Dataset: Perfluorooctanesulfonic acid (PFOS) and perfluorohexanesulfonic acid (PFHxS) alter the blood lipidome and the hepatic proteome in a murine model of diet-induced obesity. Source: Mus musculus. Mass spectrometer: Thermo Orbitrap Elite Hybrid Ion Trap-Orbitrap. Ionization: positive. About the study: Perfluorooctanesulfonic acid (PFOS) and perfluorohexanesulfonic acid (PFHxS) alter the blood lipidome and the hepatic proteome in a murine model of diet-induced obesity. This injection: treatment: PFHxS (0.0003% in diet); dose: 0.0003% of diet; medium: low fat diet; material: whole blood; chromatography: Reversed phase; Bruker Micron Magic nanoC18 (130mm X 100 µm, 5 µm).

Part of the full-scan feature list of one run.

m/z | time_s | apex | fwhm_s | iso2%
731.604 | 2211 | 2.1e3 | 149 | -
485.360 | 2211 | 2.0e3 | 86 | -
537.148 | 2211 | 2.0e3 | 191 | -
564.126 | 2211 | 1.5e3 | 201 | -
383.063 | 2211 | 1.4e3 | 97 | -
399.272 | 2211 | 1.4e3 | 73 | -
483.152 | 2211 | 1.2e3 | 132 | -
381.298 | 2211 | 1.1e3 | 44 | -
453.105 | 2211 | 8.1e2 | 48 | -
769.493 | 2211 | 8.0e2 | 21 | -
381.261 | 2213 | 1.2e4 | 23 | -
417.282 | 2213 | 7.4e3 | 11 | -
545.078 | 2213 | 5.5e3 | 201 | -
365.284 | 2213 | 3.4e3 | 187 | -
454.293 | 2213 | 3.1e3 | 44 | -
515.085 | 2213 | 1.5e3 | 189 | -
389.305 | 2213 | 1.5e3 | 45 | -
441.068 | 2213 | 1.4e3 | 184 | -
459.024 | 2213 | 1.3e3 | 91 | -
570.545 | 2218 | 9.2e3 | 200 | -
577.517 | 2218 | 7.7e3 | 176 | -
775.593 | 2218 | 5.3e3 | 171 | -
409.163 | 2218 | 3.1e3 | 19 | -
522.354 | 2218 | 2.2e3 | 141 | -
476.274 | 2218 | 1.9e3 | 30 | -
395.352 | 2218 | 1.3e3 | 161 | -
436.282 | 2218 | 1.2e3 | 26 | -
361.273 | 2218 | 1.2e3 | 53 | -
549.487 | 2218 | 1.0e3 | 79 | -
523.114 | 2218 | 9.8e2 | 30 | -
369.183 | 2218 | 9.1e2 | 30 | -
703.573 | 2222 | 1.2e4 | 200 | -
471.061 | 2222 | 6.9e3 | 176 | -
395.063 | 2222 | 5.2e3 | 91 | 19
735.571 | 2222 | 4.5e3 | 228 | -
429.318 | 2222 | 3.4e3 | 61 | -
752.605 | 2222 | 3.3e3 | 224 | -
473.344 | 2222 | 3.2e3 | 62 | -
496.339 | 2222 | 3.0e3 | 270 | -
809.585 | 2222 | 2.3e3 | 174 | -
415.222 | 2222 | 1.8e3 | 45 | -
391.246 | 2222 | 1.4e3 | 77 | -
543.099 | 2222 | 1.3e3 | 225 | -
726.558 | 2222 | 1.3e3 | 112 | -
391.109 | 2222 | 1.1e3 | 50 | -
768.550 | 2227 | 3.0e3 | 174 | -
491.035 | 2227 | 2.4e3 | 180 | -
529.047 | 2227 | 1.5e3 | 141 | -
433.232 | 2227 | 1.3e3 | 39 | -
487.360 | 2227 | 1.2e3 | 131 | -
723.492 | 2227 | 1.0e3 | 26 | -
471.115 | 2227 | 8.4e2 | 20 | -
399.123 | 2229 | 1.2e4 | 15 | -
427.118 | 2229 | 1.2e4 | 16 | -
385.293 | 2229 | 4.4e3 | 52 | -
507.065 | 2229 | 1.1e3 | 43 | -
812.540 | 2229 | 1.1e3 | 28 | -
423.148 | 2229 | 1.1e3 | 37 | -
659.285 | 2229 | 1.1e3 | 39 | -
725.467 | 2229 | 8.5e2 | 39 | -
392.293 | 2233 | 1.1e4 | 109 | -
603.533 | 2233 | 3.7e3 | 175 | -
790.557 | 2233 | 2.7e3 | 221 | -
756.551 | 2233 | 2.1e3 | 169 | -
561.395 | 2233 | 1.6e3 | 70 | -
748.574 | 2233 | 1.5e3 | 242 | -
383.295 | 2233 | 1.5e3 | 91 | -
473.057 | 2233 | 1.4e3 | 373 | -
453.209 | 2233 | 1.3e3 | 15 | -
530.138 | 2233 | 1.2e3 | 85 | -
365.265 | 2233 | 1.1e3 | 97 | -
397.096 | 2233 | 1.1e3 | 25 | -
518.322 | 2233 | 1.1e3 | 34 | -
649.447 | 2233 | 1.0e3 | 37 | -
385.274 | 2233 | 9.5e2 | 49 | -
430.322 | 2233 | 9.2e2 | 41 | -
704.576 | 2237 | 4.8e3 | 203 | -
374.103 | 2237 | 1.8e3 | 71 | -
769.553 | 2237 | 1.5e3 | 173 | -
351.215 | 2237 | 1.1e3 | 34 | -
812.670 | 2237 | 1.0e3 | 47 | -
399.058 | 2238 | 1.1e4 | 78 | -
556.172 | 2238 | 3.0e3 | 201 | -
595.135 | 2238 | 2.3e3 | 198 | -
730.572 | 2238 | 2.2e3 | 225 | -
738.645 | 2238 | 2.1e3 | 180 | -
773.586 | 2238 | 1.9e3 | 228 | -
517.369 | 2238 | 1.7e3 | 65 | -
395.117 | 2238 | 1.3e3 | 85 | -
385.178 | 2238 | 1.2e3 | 92 | -
581.364 | 2238 | 1.1e3 | 97 | -
487.324 | 2238 | 9.4e2 | 22 | -
746.568 | 2242 | 1.3e4 | 233 | -
407.147 | 2242 | 9.8e3 | 11 | -
783.569 | 2242 | 9.5e3 | 198 | -
702.212 | 2242 | 3.6e3 | 244 | -
604.536 | 2242 | 1.7e3 | 181 | -
389.251 | 2242 | 1.4e3 | 16 | -
605.422 | 2242 | 1.2e3 | 38 | -
757.555 | 2242 | 1.1e3 | 73 | -
397.295 | 2242 | 9.8e2 | 21 | -
547.075 | 2244 | 1.4e3 | 203 | -
396.062 | 2244 | 1.1e3 | 32 | -
383.100 | 2244 | 1.1e3 | 83 | -
768.587 | 2244 | 1.0e3 | 16 | -
492.034 | 2244 | 9.0e2 | 17 | -
364.261 | 2246 | 4.1e3 | 230 | -
409.133 | 2246 | 1.6e3 | 91 | -
450.297 | 2246 | 1.5e3 | 36 | -
372.311 | 2246 | 1.4e3 | 31 | -
731.576 | 2246 | 1.0e3 | 91 | -
468.308 | 2248 | 1.5e3 | 47 | -
791.561 | 2248 | 1.3e3 | 227 | -
575.502 | 2248 | 1.2e3 | 155 | -
381.131 | 2250 | 5.7e3 | 10 | -
525.179 | 2250 | 1.3e3 | 98 | -
353.041 | 2252 | 5.3e3 | 17 | -
755.618 | 2252 | 4.8e3 | 235 | -
578.520 | 2252 | 3.3e3 | 171 | -
631.564 | 2252 | 1.6e3 | 193 | -
596.136 | 2252 | 1.3e3 | 82 | -
399.046 | 2252 | 1.0e3 | 21 | -
517.101 | 2254 | 9.3e2 | 87 | -
620.289 | 2257 | 9.0e3 | 8 | -
603.263 | 2257 | 8.6e3 | 8 | -
487.351 | 2257 | 2.2e3 | 32 | -
545.114 | 2257 | 2.0e3 | 176 | -
455.120 | 2260 | 1.1e4 | 92 | 19
529.137 | 2260 | 3.2e3 | 240 | -
804.551 | 2260 | 1.4e3 | 167 | -
427.089 | 2260 | 1.4e3 | 151 | -
405.961 | 2260 | 1.3e3 | 198 | -
550.328 | 2260 | 1.3e3 | 36 | -
509.333 | 2260 | 1.0e3 | 21 | -
448.281 | 2260 | 9.9e2 | 17 | -
463.303 | 2260 | 9.6e2 | 52 | -
930.224 | 2260 | 9.5e2 | 19 | -
399.272 | 2260 | 9.1e2 | 21 | -
734.568 | 2264 | 9.4e3 | 239 | -
808.581 | 2264 | 4.6e3 | 191 | -
788.610 | 2264 | 4.1e3 | 62 | -
772.583 | 2264 | 3.6e3 | 248 | -
785.587 | 2264 | 3.5e3 | 226 | -
398.327 | 2264 | 2.5e3 | 28 | -
367.321 | 2264 | 2.0e3 | 149 | -
522.117 | 2264 | 1.6e3 | 239 | -
389.305 | 2264 | 1.1e3 | 42 | -
445.313 | 2264 | 1.0e3 | 40 | -
685.302 | 2269 | 6.9e3 | 12 | -
480.308 | 2269 | 2.9e3 | 43 | -
732.552 | 2269 | 2.9e3 | 250 | -
549.073 | 2269 | 1.7e3 | 136 | -
513.106 | 2269 | 1.5e3 | 181 | -
478.998 | 2269 | 1.4e3 | 118 | -
462.298 | 2269 | 1.2e3 | 32 | -
441.238 | 2269 | 1.2e3 | 39 | -
783.185 | 2269 | 1.1e3 | 41 | -
610.985 | 2269 | 1.0e3 | 50 | -
1000.286 | 2269 | 1.0e3 | 19 | -
758.568 | 2272 | 5.1e3 | 242 | -
360.322 | 2272 | 3.3e3 | 102 | -
398.078 | 2272 | 1.8e3 | 193 | -
711.146 | 2272 | 8.5e2 | 36 | -
404.943 | 2272 | 6.9e2 | 19 | -
383.026 | 2273 | 1.7e3 | 38 | -
811.667 | 2273 | 1.7e3 | 199 | -
530.323 | 2273 | 1.5e3 | 37 | -
399.075 | 2273 | 1.3e3 | 162 | -
367.246 | 2273 | 1.1e3 | 24 | -
913.193 | 2273 | 1.0e3 | 21 | -
785.652 | 2273 | 1.0e3 | 27 | -
523.115 | 2273 | 9.0e2 | 30 | -
367.992 | 2275 | 7.5e3 | 110 | -
788.542 | 2275 | 1.5e3 | 161 | -
361.031 | 2275 | 1.2e3 | 69 | -
819.209 | 2275 | 9.7e2 | 31 | -
801.179 | 2275 | 9.7e2 | 24 | -
387.193 | 2275 | 9.4e2 | 14 | -
834.218 | 2275 | 8.9e2 | 21 | -
430.888 | 2278 | 4.9e3 | 10 | -
432.885 | 2278 | 3.9e3 | 12 | -
838.557 | 2278 | 1.1e3 | 98 | -
530.139 | 2278 | 1.1e3 | 89 | -
655.315 | 2278 | 8.8e2 | 44 | -
1188.307 | 2278 | 8.1e2 | 12 | -
457.099 | 2280 | 5.1e3 | 136 | 21
420.992 | 2280 | 2.7e3 | 208 | -
677.394 | 2280 | 1.3e3 | 24 | -
706.537 | 2280 | 1.2e3 | 196 | -
503.071 | 2280 | 9.4e2 | 44 | -
724.451 | 2284 | 3.9e3 | 61 | -
619.096 | 2284 | 2.3e3 | 227 | -
403.018 | 2284 | 2.0e3 | 240 | -
762.526 | 2284 | 1.9e3 | 141 | -
607.114 | 2284 | 1.5e3 | 189 | -
467.159 | 2284 | 1.3e3 | 20 | -
756.621 | 2284 | 1.2e3 | 68 | -
822.563 | 2284 | 1.0e3 | 16 | -
507.247 | 2284 | 1.0e3 | 13 | -
659.396 | 2284 | 8.6e2 | 13 | -
